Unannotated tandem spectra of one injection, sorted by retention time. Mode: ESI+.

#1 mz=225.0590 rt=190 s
strong (>30%): 179.0608 180.0666 207.0543
medium (5-30%): 152.0523 153.0363 170.0600 171.0552 178.0340 197.0689 208.0614

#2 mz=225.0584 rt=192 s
strong (>30%): 179.0600 180.0644
medium (5-30%): 120.0459 121.0430 153.0440 178.0301 197.0710 207.0553 208.0592 225.0615

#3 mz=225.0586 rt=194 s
strong (>30%): 179.0581 207.0546
medium (5-30%): 119.9444 180.0626 181.0715 197.0677 208.0668
weak (<5%): 120.0460 193.0838 206.0670

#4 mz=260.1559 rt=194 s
strong (>30%): 147.0652 159.0720 162.0516 175.0565 258.1530
medium (5-30%): 172.0771 174.0476 176.0617 177.0628 186.0779

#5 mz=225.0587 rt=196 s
strong (>30%): 179.0596 180.0635
medium (5-30%): 129.0435 152.0518 153.0507 171.0500 197.0689 207.0571 209.0607
weak (<5%): 199.0726

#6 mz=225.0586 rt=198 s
strong (>30%): 179.0594 180.0631
medium (5-30%): 152.0479 153.0425 170.0635 171.0501 197.0662 207.0534 212.0574 225.0626

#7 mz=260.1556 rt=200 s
strong (>30%): 159.0688 175.0609 186.0886
medium (5-30%): 116.0496 145.0450 146.0630 162.0590 174.0561 176.0633 177.0881

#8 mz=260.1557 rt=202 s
strong (>30%): 159.0668 175.0602 186.0867
medium (5-30%): 116.0467 158.0602 160.0692 162.0593 174.0733 184.0717 187.0956

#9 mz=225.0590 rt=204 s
strong (>30%): 179.0591 207.0544
medium (5-30%): 152.0473 180.0633 197.0699
weak (<5%): 153.0464 170.0641 171.0528 181.0730 208.0602

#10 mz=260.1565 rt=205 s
strong (>30%): 159.0670 162.0544 172.0744 175.0615 184.0777 188.0697
medium (5-30%): 147.0653 186.0839 198.0880 258.1397

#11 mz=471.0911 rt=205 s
strong (>30%): 247.0473
medium (5-30%): 207.0623 221.0625 245.1154 248.0559 249.0586 253.0480 258.1432 340.9847 377.1608

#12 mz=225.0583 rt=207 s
strong (>30%): 179.0592 180.0654 207.0567
medium (5-30%): 152.0455 171.0533 181.0672 197.0682 198.0670 208.0588 212.0561

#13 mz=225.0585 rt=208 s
strong (>30%): 179.0612 180.0641
medium (5-30%): 152.0457 153.0455 181.0702 207.0559
weak (<5%): 163.1088 170.0580 171.0591 208.0627

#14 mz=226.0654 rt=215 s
strong (>30%): 179.0590 180.0658 207.0536
medium (5-30%): 152.0194 155.0619 170.0576 181.0753 208.0556 209.0650 212.0601

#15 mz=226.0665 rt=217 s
strong (>30%): 179.0597 180.0668
medium (5-30%): 125.9876 153.0547 155.0618 170.0661 181.0745 207.0523 208.0610 212.0516

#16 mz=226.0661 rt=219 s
strong (>30%): 179.0586 180.0679
medium (5-30%): 154.0670 181.0763 197.0848 207.0579 208.0627 212.0560
weak (<5%): 185.0648 196.1609

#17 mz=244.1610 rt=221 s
strong (>30%): 159.0652 172.0764 174.0573 184.0771
medium (5-30%): 173.0801 175.0608 185.0818 189.1449 199.0909 214.1325

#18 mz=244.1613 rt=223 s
strong (>30%): 159.0659 244.1646
medium (5-30%): 103.0366 160.0689 168.0784 172.0740 173.0816 184.0728 199.0992 242.1471

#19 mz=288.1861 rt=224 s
strong (>30%): 159.0658 270.1834 271.1854
medium (5-30%): 145.0447 158.0997 160.0772 172.0816 186.0856 188.0678 199.0987

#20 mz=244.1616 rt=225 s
strong (>30%): 159.0664 172.0741
medium (5-30%): 160.0718 173.0798 174.0812 175.0581 184.0738 185.0760 186.0856 242.1565

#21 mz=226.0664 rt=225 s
strong (>30%): 179.0593 180.0662
medium (5-30%): 181.0711 182.0763 197.0542 207.0559 212.0614
weak (<5%): 152.0518 154.0511 208.0514

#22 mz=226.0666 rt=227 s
strong (>30%): 179.0606 180.0654 181.0710
medium (5-30%): 103.9966 153.0535 154.0576 192.0134 207.0520 208.0621 212.0574

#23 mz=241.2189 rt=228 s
strong (>30%): 159.0681 184.0770 185.0820
medium (5-30%): 92.0622 144.0410 154.0706 160.0777 168.0794 172.0729 187.0991

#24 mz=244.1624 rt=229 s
strong (>30%): 159.0665 172.0729 184.0751
medium (5-30%): 130.0636 160.0689 168.0778 175.0597 185.0809 186.0838 242.1531

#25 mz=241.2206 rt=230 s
strong (>30%): 159.0676 172.0733 184.0757 185.0808
medium (5-30%): 91.0558 130.0689 155.0690 167.0718 186.0946 198.0843

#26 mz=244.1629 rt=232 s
strong (>30%): 159.0668 172.0755
medium (5-30%): 158.0602 160.0732 173.0834 242.1526
weak (<5%): 130.0634 174.0833 184.0744 186.0580

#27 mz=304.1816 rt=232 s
strong (>30%): 286.1794
medium (5-30%): 158.0619 159.0689 174.0522 176.0626 184.0776 188.0687 198.0881 287.1849 302.1679

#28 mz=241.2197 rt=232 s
strong (>30%): 159.0672
medium (5-30%): 120.0491 146.0601 158.0600 160.0779 168.0705 172.0792 184.0800 185.0765 228.1212

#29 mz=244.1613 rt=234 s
strong (>30%): 159.0670 172.0746
medium (5-30%): 146.0642 160.0693 173.0816 174.1110 174.9230 184.0717 185.0840 242.1521

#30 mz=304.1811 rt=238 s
strong (>30%): 286.1773
medium (5-30%): 147.0672 159.0677 175.0620 176.0697 183.0667 184.0749 186.0584 287.1849 288.1882

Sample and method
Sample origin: Pseudomonas aeruginosa
Mass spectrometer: microTOF LC
Extract: ethyl acetate/methanol
Strain: PA14
Genotype: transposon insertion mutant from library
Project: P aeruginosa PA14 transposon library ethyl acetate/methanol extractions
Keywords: proteomics
